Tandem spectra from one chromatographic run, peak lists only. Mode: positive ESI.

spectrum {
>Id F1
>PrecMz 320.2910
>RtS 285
m/z,norm. int.
320.290,999
273.215,113
163.060,77
183.170,75
169.023,64
165.100,57
86.030,54
277.172,54
165.123,51
187.115,50
318.294,49
318.214,48
191.132,46
245.228,44
285.141,42
302.149,42
85.026,42
172.097,42
195.102,41
201.158,39
145.048,39
286.196,38
301.185,38
255.211,37
91.054,35
274.243,35
133.085,34
258.185,33
199.146,31
301.208,30
290.208,29
95.084,29
171.113,28
227.027,28
228.228,28
273.185,28
}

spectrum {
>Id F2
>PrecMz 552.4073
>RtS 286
m/z,norm. int.
552.412,999
177.107,319
239.154,265
357.229,265
153.102,259
248.081,246
133.080,242
479.735,240
171.115,230
329.175,213
207.181,211
526.497,207
421.750,194
550.415,188
143.107,180
345.202,180
219.150,178
234.009,178
376.180,178
396.760,178
201.147,174
226.208,172
221.083,170
279.088,170
103.073,168
149.125,165
207.077,165
87.042,159
532.337,159
122.080,157
175.097,155
217.179,155
277.176,155
176.123,153
426.278,153
534.355,153
}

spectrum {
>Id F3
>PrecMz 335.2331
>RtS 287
m/z,norm. int.
273.219,999
145.048,871
317.207,730
85.026,643
271.204,586
301.213,358
319.226,337
280.237,309
245.224,301
255.213,285
318.183,275
267.108,269
279.229,269
299.200,264
219.089,248
257.192,225
263.160,225
147.078,220
163.108,220
163.055,214
239.178,209
113.098,194
245.145,194
315.168,188
159.118,186
291.225,186
183.121,183
187.149,178
219.134,173
245.285,167
295.153,167
201.144,165
272.204,157
275.197,157
243.202,154
212.112,144
}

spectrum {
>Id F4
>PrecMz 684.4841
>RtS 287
m/z,norm. int.
684.487,999
345.203,166
346.205,138
359.215,89
470.303,45
430.115,42
355.241,29
681.441,28
471.293,25
335.214,24
234.131,24
349.192,24
429.113,23
665.897,23
278.163,22
640.481,22
642.652,22
270.241,22
360.219,22
385.088,21
269.137,21
193.044,21
328.168,21
145.075,20
275.184,20
516.299,20
275.114,20
405.329,19
147.098,19
369.167,18
682.387,18
468.275,18
682.905,18
221.143,17
382.714,17
321.217,17
}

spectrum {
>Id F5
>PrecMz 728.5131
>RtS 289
m/z,norm. int.
728.511,999
237.081,106
270.240,91
294.240,73
726.472,72
391.206,69
177.113,67
343.249,61
411.174,57
672.387,54
193.107,53
133.087,51
405.002,51
255.178,48
726.076,48
207.094,47
87.043,46
208.095,45
395.158,45
362.106,44
429.193,44
507.406,43
632.878,41
473.169,41
583.822,40
506.407,40
89.060,39
278.179,39
647.049,39
265.152,38
227.254,38
389.189,38
192.104,37
469.393,37
434.692,37
657.270,37
}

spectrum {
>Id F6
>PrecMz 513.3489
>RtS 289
m/z,norm. int.
510.398,999
511.397,371
513.350,334
374.328,132
133.084,112
330.307,83
494.364,80
505.790,78
322.159,72
95.080,70
87.045,70
406.263,62
196.159,61
218.134,57
325.091,57
496.318,57
306.149,53
176.132,51
101.061,48
162.047,48
208.980,48
455.163,47
511.357,47
137.058,46
387.232,46
477.193,46
477.293,46
295.082,45
511.302,45
235.121,44
407.225,44
394.242,42
462.294,42
493.237,41
468.322,40
342.220,39
}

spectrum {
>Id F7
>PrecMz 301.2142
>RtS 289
m/z,norm. int.
255.209,999
240.233,901
257.195,363
110.062,312
285.028,309
121.101,301
199.179,294
229.191,291
133.099,287
291.140,272
299.155,261
187.118,240
270.238,233
222.799,229
206.994,211
267.198,211
189.124,207
242.265,207
229.120,189
204.888,182
287.963,174
282.251,167
201.155,149
221.153,142
200.139,47
}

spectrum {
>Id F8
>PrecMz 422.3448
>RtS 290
m/z,norm. int.
422.348,999
242.255,112
195.069,111
187.095,107
275.164,91
137.129,80
394.157,75
253.134,73
420.773,73
403.176,71
374.318,68
89.074,67
380.748,65
226.958,63
278.179,62
361.250,62
213.158,57
243.248,50
329.147,49
369.163,47
411.056,46
223.145,45
270.248,45
365.155,45
361.189,44
420.331,44
420.353,42
372.117,41
181.064,40
326.220,28
207.139,27
121.035,15
261.237,15
260.149,14
}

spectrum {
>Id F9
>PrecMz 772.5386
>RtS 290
m/z,norm. int.
772.550,999
133.084,820
380.139,446
221.140,407
769.497,325
329.180,322
87.045,314
268.155,297
385.128,292
294.244,289
385.094,283
306.132,272
769.759,272
436.244,256
272.257,248
445.233,242
362.200,239
125.059,234
135.099,234
671.338,234
134.087,226
769.156,212
265.167,209
429.108,209
677.457,209
443.223,206
625.197,206
215.134,198
718.390,198
435.245,195
667.422,195
672.472,195
241.177,187
247.159,187
683.394,184
770.330,182
}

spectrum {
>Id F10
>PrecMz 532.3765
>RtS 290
m/z,norm. int.
364.191,999
243.120,496
288.137,373
444.330,275
400.302,225
443.315,223
365.192,210
529.349,202
530.362,197
177.111,157
133.083,156
317.207,135
202.087,116
244.118,113
200.093,101
388.469,101
97.065,100
209.131,97
210.219,94
147.104,93
179.081,92
366.209,88
445.339,88
268.154,87
275.142,84
146.121,82
191.131,81
484.700,81
198.080,80
365.137,79
345.183,78
178.904,77
221.138,76
101.060,75
402.149,74
515.158,73
}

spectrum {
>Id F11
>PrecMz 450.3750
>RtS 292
m/z,norm. int.
450.374,999
300.293,208
256.259,158
257.264,94
388.345,92
166.093,84
167.108,84
101.061,79
118.084,77
355.190,69
434.264,69
133.084,63
410.199,59
431.250,57
424.238,56
229.055,54
433.367,54
400.187,52
434.223,52
121.037,51
283.181,49
360.007,46
415.187,46
229.132,46
220.116,45
301.295,41
395.299,41
447.192,41
395.190,39
227.154,39
325.107,39
164.101,37
366.091,37
301.158,32
417.274,32
389.338,32
}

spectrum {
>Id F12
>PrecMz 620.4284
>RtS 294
m/z,norm. int.
620.427,999
452.246,802
400.301,426
453.250,356
243.121,298
444.322,250
193.050,159
445.327,154
287.145,145
228.117,122
221.136,122
401.305,120
184.043,108
399.281,108
451.238,102
443.312,94
309.198,88
391.210,86
488.360,84
273.130,83
362.164,81
177.107,80
572.270,79
394.097,78
454.767,78
434.239,77
359.841,75
117.082,75
186.087,75
618.425,73
267.949,72
331.171,71
541.255,71
269.171,69
470.339,68
617.345,68
}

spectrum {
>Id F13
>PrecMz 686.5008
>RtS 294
m/z,norm. int.
686.500,999
684.524,169
550.433,61
352.271,56
133.084,48
330.297,47
286.271,45
353.266,42
355.184,37
354.213,37
357.218,35
396.260,34
521.338,30
145.048,27
182.030,27
176.123,26
350.206,26
594.451,26
668.479,23
206.059,23
268.116,22
374.337,22
89.057,20
551.430,19
226.252,19
469.745,19
683.401,18
354.141,17
351.208,17
317.201,17
360.191,17
550.394,17
331.310,16
335.214,16
353.219,16
127.018,15
}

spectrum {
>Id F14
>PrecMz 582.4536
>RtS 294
m/z,norm. int.
582.456,999
388.342,140
432.363,35
300.284,33
89.057,26
163.108,23
237.070,23
580.400,23
238.258,20
393.167,20
474.145,20
177.108,19
375.216,19
263.016,19
511.302,18
477.390,18
434.397,18
162.028,18
443.155,18
392.127,18
175.113,17
147.100,17
254.203,17
547.245,17
344.321,16
377.149,16
573.321,15
411.247,15
313.241,15
332.166,15
346.248,15
151.108,14
171.135,14
548.292,14
301.290,14
535.323,14
}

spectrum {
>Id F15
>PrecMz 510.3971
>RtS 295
m/z,norm. int.
510.401,999
242.241,393
145.048,279
508.401,256
254.248,212
99.036,195
175.112,193
163.054,167
463.367,160
177.110,139
456.350,139
127.109,136
336.199,126
189.032,125
228.223,122
228.119,120
492.402,120
492.328,118
342.198,117
467.305,115
151.107,114
349.205,112
450.272,111
330.290,109
97.028,108
469.221,108
251.103,106
498.304,104
145.098,103
247.153,103
275.187,103
325.143,101
507.298,98
327.209,97
466.164,97
206.985,94
}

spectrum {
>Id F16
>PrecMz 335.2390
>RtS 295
m/z,norm. int.
145.048,999
85.027,597
163.059,284
317.212,280
127.038,179
97.025,173
91.037,100
271.202,78
146.050,67
109.025,63
318.211,43
215.138,41
272.207,32
}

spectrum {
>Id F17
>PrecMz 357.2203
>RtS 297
m/z,norm. int.
299.159,999
317.174,837
205.165,777
321.196,747
344.320,747
99.074,737
342.255,706
341.218,686
345.187,686
317.206,676
233.145,666
275.163,656
209.103,606
331.908,606
299.195,565
332.280,545
339.210,504
355.183,484
167.102,464
345.079,444
355.280,444
233.199,424
260.208,403
338.258,403
355.228,161
}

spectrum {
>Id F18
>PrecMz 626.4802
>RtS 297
m/z,norm. int.
626.483,999
177.123,314
432.375,280
193.041,242
388.333,242
269.930,236
133.084,230
198.092,181
116.915,178
624.383,169
557.218,164
207.057,162
377.165,162
351.139,160
565.851,160
371.184,159
623.322,157
387.213,152
178.127,150
487.240,150
281.161,149
309.206,149
313.091,149
616.715,147
241.182,143
269.188,143
228.070,142
251.051,142
296.224,142
299.194,142
526.114,142
325.127,140
613.424,140
221.130,138
413.193,137
623.392,137
}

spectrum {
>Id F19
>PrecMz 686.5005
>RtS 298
m/z,norm. int.
686.501,999
418.358,113
462.372,99
133.087,70
348.998,54
684.497,44
193.047,41
481.248,41
264.180,40
269.084,38
405.351,37
261.134,36
171.100,35
205.082,35
177.113,35
448.777,35
635.279,35
511.329,34
184.042,34
431.252,34
80.051,33
679.315,33
227.123,30
347.031,29
578.754,28
407.178,27
288.146,27
503.315,27
375.331,26
264.914,26
280.095,26
670.455,26
670.770,26
684.422,26
393.179,26
500.199,26
}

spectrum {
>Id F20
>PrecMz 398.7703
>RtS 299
m/z,norm. int.
357.196,999
95.054,948
396.273,852
374.308,749
229.245,727
199.120,713
235.154,676
272.252,676
258.158,668
227.255,639
397.234,617
251.082,602
276.853,529
380.272,507
297.294,492
284.104,485
269.195,478
133.080,455
388.275,441
252.097,433
397.205,419
285.126,404
204.180,397
255.204,389
289.217,382
227.211,316
283.123,264
341.693,257
315.167,213
306.244,176
}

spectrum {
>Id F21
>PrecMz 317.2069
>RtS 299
m/z,norm. int.
317.206,999
273.220,977
185.127,561
183.183,546
271.174,467
137.129,376
258.155,355
271.220,348
299.124,333
159.078,315
244.141,311
135.091,300
230.095,279
285.141,271
177.086,268
192.874,261
271.198,253
300.093,224
105.075,221
171.103,217
215.140,214
211.147,206
315.157,206
253.194,195
280.179,188
203.896,181
189.087,177
272.206,174
205.031,170
239.145,170
299.194,170
296.040,159
315.185,152
255.168,105
203.219,94
307.749,51
}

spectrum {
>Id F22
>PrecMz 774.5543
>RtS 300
m/z,norm. int.
774.560,999
506.402,124
418.351,100
462.379,97
545.352,78
171.137,77
733.150,77
429.322,76
133.082,72
402.056,71
539.306,67
773.029,65
374.217,64
533.246,64
292.177,64
375.205,61
198.089,59
551.172,59
285.124,58
441.251,58
652.646,57
772.428,57
341.271,56
287.184,55
460.189,53
321.996,53
529.273,53
665.323,53
221.139,51
439.185,51
251.099,51
311.216,48
569.306,47
161.111,46
698.501,46
449.937,46
}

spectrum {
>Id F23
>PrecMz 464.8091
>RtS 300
m/z,norm. int.
464.810,999
454.335,331
133.081,261
165.094,261
329.244,259
308.202,247
89.058,232
155.063,232
335.263,232
462.248,223
213.122,215
217.167,213
453.828,210
205.111,208
352.234,203
200.148,201
187.103,196
447.253,189
161.131,181
427.241,177
334.271,174
249.159,169
426.132,169
432.245,169
439.242,169
232.249,167
261.138,165
419.224,165
274.193,160
433.257,160
213.163,157
134.087,155
408.075,155
463.246,155
273.094,152
412.352,143
}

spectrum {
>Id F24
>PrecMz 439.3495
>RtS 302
m/z,norm. int.
336.284,999
439.349,524
274.696,241
103.040,218
185.130,209
337.293,201
101.061,184
351.179,163
125.094,151
402.208,151
357.197,149
277.851,147
273.198,144
205.126,140
126.054,138
215.141,138
291.263,128
426.345,126
267.039,119
185.152,115
373.290,115
325.172,113
421.003,105
322.080,100
437.356,96
421.308,94
409.279,90
171.805,84
358.293,82
283.178,73
419.970,63
149.846,36
}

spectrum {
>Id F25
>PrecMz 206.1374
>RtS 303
m/z,norm. int.
206.135,999
189.113,115
158.112,86
170.112,74
}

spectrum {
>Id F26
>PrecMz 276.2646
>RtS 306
m/z,norm. int.
276.266,999
184.205,143
183.172,33
149.132,30
185.204,30
274.278,30
274.246,28
213.151,26
247.104,26
218.102,25
91.055,24
241.206,23
193.101,23
197.092,21
153.126,20
206.094,20
258.151,19
147.116,19
137.023,18
157.093,18
257.104,18
109.105,15
171.128,15
257.207,10
88.073,7
}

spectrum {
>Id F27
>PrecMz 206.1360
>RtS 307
m/z,norm. int.
206.134,999
188.137,233
170.118,177
102.056,81
}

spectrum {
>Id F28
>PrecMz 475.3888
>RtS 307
m/z,norm. int.
240.230,999
475.389,624
241.235,96
236.164,46
211.058,44
161.116,42
273.016,42
135.088,41
249.174,40
265.158,39
127.114,39
473.344,39
87.043,36
177.104,36
173.113,35
442.294,34
103.037,34
379.200,33
455.182,33
209.134,32
274.105,31
}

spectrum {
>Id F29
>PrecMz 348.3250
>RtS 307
m/z,norm. int.
185.127,999
285.184,941
254.234,858
311.247,758
306.237,716
279.238,691
314.182,683
258.194,658
307.069,658
329.186,658
346.302,650
245.141,625
346.696,616
230.115,608
257.197,591
303.202,574
309.152,541
274.259,508
287.155,508
293.225,508
227.180,466
346.229,441
240.038,425
270.042,391
346.209,375
231.125,366
330.208,333
269.189,308
139.105,150
}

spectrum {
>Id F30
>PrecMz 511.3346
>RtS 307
m/z,norm. int.
511.337,999
214.113,110
508.375,103
77.061,99
101.058,89
131.073,86
186.136,85
257.133,83
330.307,83
149.098,80
509.395,80
346.948,75
199.092,74
216.120,67
95.086,66
493.004,65
477.213,64
255.203,63
494.390,63
183.109,62
447.053,62
133.084,59
171.136,59
215.091,59
375.000,58
319.220,55
357.202,54
167.033,53
469.150,51
383.103,49
328.195,48
427.126,48
254.166,47
451.103,47
344.129,45
243.112,44
}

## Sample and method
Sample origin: Homo sapiens
Acquired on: maXis
Preparation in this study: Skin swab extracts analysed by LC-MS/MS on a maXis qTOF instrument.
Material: skin swab extract
Dataset: skin swabs
